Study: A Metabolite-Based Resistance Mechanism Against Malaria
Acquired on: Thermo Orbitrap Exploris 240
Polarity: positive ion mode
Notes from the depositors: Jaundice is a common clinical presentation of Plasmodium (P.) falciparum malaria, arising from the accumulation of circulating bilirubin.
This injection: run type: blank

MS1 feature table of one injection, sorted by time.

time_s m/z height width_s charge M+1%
54 358.2428 6.6e5 5 - -
54 312.2012 6.2e5 6 - -
54 230.2474 4.7e5 5 - -
54 402.3570 4.2e5 4 1 32
54 359.3307 3.6e5 6 - -
54 79.0806 3.5e5 5 - -
54 284.1700 3.4e5 5 - -
54 254.1594 2.7e5 4 - -
54 288.2891 1.3e8 5 1 19
54 272.2944 4.6e6 4 1 16
54 332.3153 2.4e6 4 1 24
54 611.5876 1.2e6 4 1 44
54 317.3186 6.3e5 6 - -
54 639.6184 6.0e5 4 - -
54 289.2875 5.2e5 5 - -
54 72.0727 2.6e5 4 - -
54 520.3312 2.5e5 6 - -
54 144.9819 2.4e5 6 - -
54 326.2167 2.4e5 4 - -
54 317.3115 2.2e5 6 - -
55 244.2630 4.9e6 4 1 15
55 304.2840 6.7e5 4 - -
55 388.2533 6.4e5 3 - -
55 432.2793 5.6e5 5 - -
55 182.9848 3.2e5 6 - -
55 476.3057 2.9e5 6 - -
55 564.3578 2.0e5 6 - -
55 282.1907 1.9e5 7 - -
55 328.2321 1.8e5 6 - -
55 116.0703 1.6e5 7 - -
55 188.9782 1.5e5 9 - -
55 139.9876 1.3e5 9 - -
56 195.1222 1.1e7 4 1 9
56 239.1484 1.1e7 4 1 11
56 130.1587 1.0e7 3 - -
56 300.2009 6.4e6 4 - -
56 256.1749 4.5e6 4 1 10
56 283.1746 2.0e6 4 - -
56 185.9830 2.0e6 7 - -
56 344.2271 1.5e6 3 - -
56 114.0911 1.4e6 8 - -
56 332.2958 1.2e6 6 - -
56 217.1041 1.2e6 4 - -
56 184.9851 1.2e6 8 - -
56 529.3980 1.1e6 4 1 30
56 240.1800 9.0e5 12 - -
56 284.2060 6.8e5 4 1 12
56 212.1488 6.5e5 6 - -
56 261.1302 5.5e5 3 - -
56 186.9806 5.1e5 9 - -
56 277.1040 4.4e5 3 - -
56 102.1274 3.9e5 5 - -
56 233.0780 3.7e5 4 - -
56 190.9789 2.7e5 3 - -
56 331.3012 2.6e5 8 - -
56 133.0856 2.5e5 3 - -
56 177.1117 2.0e5 3 - -
56 122.0961 1.8e5 6 - -
56 238.1645 1.7e5 5 - -
56 228.2317 1.5e5 6 - -
57 111.0913 1.4e6 6 - -
57 194.1171 8.6e5 6 - -
57 151.0962 3.2e5 7 - -
57 97.0757 3.1e5 11 - -
57 144.9565 3.0e5 8 - -
57 167.0124 1.6e5 5 - -
58 118.0860 2.6e5 14 1 9
58 100.1118 2.5e5 9 - -
58 173.0780 2.0e5 7 - -
59 90.0911 1.4e5 18 - -
60 85.0758 5.4e5 4 - -
60 98.0710 3.9e5 4 - -
62 80.0492 4.7e5 13 1 5
67 85.0757 6.3e5 4 - -
68 74.0962 2.6e6 5 - -
70 375.3209 1.9e5 20 1 21
71 74.0962 2.5e6 4 - -
76 74.0962 2.7e6 20 - -
76 74.0599 4.7e5 14 - -
76 131.0812 2.3e5 4 - -
76 124.0866 1.4e5 6 - -
80 87.0914 1.4e5 7 - -
80 75.0996 1.3e5 34 - -
81 98.0710 9.0e5 7 - -
81 113.0707 3.5e5 7 1 6
82 304.2993 1.4e6 316 1 22
82 708.5099 2.6e5 26 1 47
83 332.3305 3.1e6 316 1 24
83 432.2794 1.3e5 13 1 20
84 300.2010 9.9e5 6 1 14
84 131.0812 6.1e5 5 1 5
84 101.0707 4.4e5 8 - -
84 283.1746 3.4e5 6 1 13
84 328.2323 2.8e5 6 1 12
84 344.2272 2.7e5 10 1 16
84 144.9819 2.3e5 18 - -
84 97.0758 1.5e5 7 - -
84 388.2534 1.5e5 13 1 21
85 316.3202 5.1e6 4 1 20
85 85.0758 4.7e6 6 1 5
85 130.1587 1.6e6 3 - -
85 124.0866 6.3e5 5 - -
85 170.1172 3.3e5 4 - -
85 81.0445 2.6e5 7 - -
85 167.1539 2.0e5 6 - -
85 188.1277 2.0e5 5 - -
85 128.1179 1.4e5 8 - -
85 99.0550 1.3e5 8 - -
86 288.2891 5.0e6 4 1 16
86 239.1485 3.6e6 4 1 11
86 256.1750 1.4e6 4 1 10
86 284.2062 1.4e6 5 1 12
86 244.2630 4.0e5 4 1 12
86 131.1621 3.2e5 4 - -
86 272.2943 2.2e5 4 - -
86 182.9847 1.7e5 10 1 7
88 195.1223 4.2e6 4 1 9
88 240.1801 2.0e6 4 1 11
88 212.1489 2.6e5 5 - -
88 284.1870 2.5e5 5 1 11
88 217.1042 1.3e5 5 - -
90 85.0758 3.8e6 3 1 4
90 98.0710 6.7e5 3 - -
90 131.0812 3.8e5 4 - -
90 124.0866 3.6e5 4 1 8
90 128.1179 3.4e5 4 - -
90 110.0710 2.8e5 4 - -
90 81.0445 2.7e5 4 - -
90 87.0914 2.4e5 4 - -
90 113.0707 2.1e5 4 - -
90 126.1023 1.7e5 4 - -
90 287.0803 1.4e5 287 - -
91 76.0391 4.7e5 22 1 2
92 186.2212 2.9e5 7 1 13
92 90.0547 1.7e5 52 - -
93 178.1335 1.3e6 3 - -
93 151.0962 4.1e5 3 - -
93 139.1227 2.5e5 3 - -
93 168.1227 1.5e5 3 - -
94 60.0442 1.5e6 3 - -
94 529.3983 6.9e5 3 1 28
94 202.1798 4.0e5 5 - -
94 122.0962 2.8e5 3 - -
94 84.0805 2.8e5 42 1 5
94 61.0476 2.8e5 177 1 11
94 173.0781 2.0e5 3 - -
94 243.2063 1.7e5 4 - -
94 194.1171 1.5e5 10 - -
94 195.0913 1.4e5 3 - -
95 184.9852 3.3e5 62 - -
95 487.3515 2.0e5 5 1 33
97 74.0963 7.8e5 5 - -
97 131.0812 1.7e5 5 - -
97 124.0866 1.6e5 4 - -
97 87.0914 1.5e5 4 - -
98 146.1537 1.7e5 5 - -
100 139.0499 4.6e5 5 1 5
102 74.0962 7.4e5 8 - -
105 85.0758 2.0e6 4 1 4
105 98.0710 4.5e5 6 1 4
105 124.0866 2.7e5 5 - -
105 131.0812 2.1e5 6 - -
105 87.0914 1.7e5 5 - -
105 128.1179 1.6e5 6 - -
105 110.0710 1.3e5 6 - -
108 74.0962 8.2e5 18 - -
116 194.1171 1.7e5 46 - -
120 258.1694 2.9e5 8 1 14
121 131.0812 2.8e5 4 - -
121 128.1179 2.7e5 7 - -
121 87.0914 2.4e5 6 - -
121 124.0866 1.9e5 4 - -
121 110.0710 1.5e5 6 - -
121 126.1023 1.3e5 10 - -
125 60.0442 7.3e5 10 - -
125 97.0757 2.0e5 19 - -
127 302.1955 6.2e5 9 1 16
134 98.0710 6.1e5 5 - -
134 124.0866 4.2e5 5 - -
134 131.0812 2.5e5 5 - -
134 110.0710 1.7e5 6 - -
134 81.0445 1.5e5 5 - -
137 60.0442 8.4e5 9 1 1
137 87.0914 2.1e5 5 - -
137 84.0805 1.6e5 7 - -
139 130.1587 2.6e5 6 - -
139 118.1224 2.1e5 5 - -
142 76.0391 3.1e5 5 - -
143 192.1533 1.6e5 11 - -
143 192.1634 1.4e5 19 - -
144 74.0962 1.3e6 8 - -
145 192.1590 2.2e7 16 1 0
145 193.1623 2.2e6 16 1 0
146 85.0758 1.8e6 4 1 4
146 174.1485 4.7e5 16 1 9
146 236.1660 3.1e5 16 - -
147 60.0442 8.1e5 11 - -
147 118.1224 7.2e5 6 - -
147 98.0710 3.7e5 4 - -
147 131.0812 2.4e5 3 - -
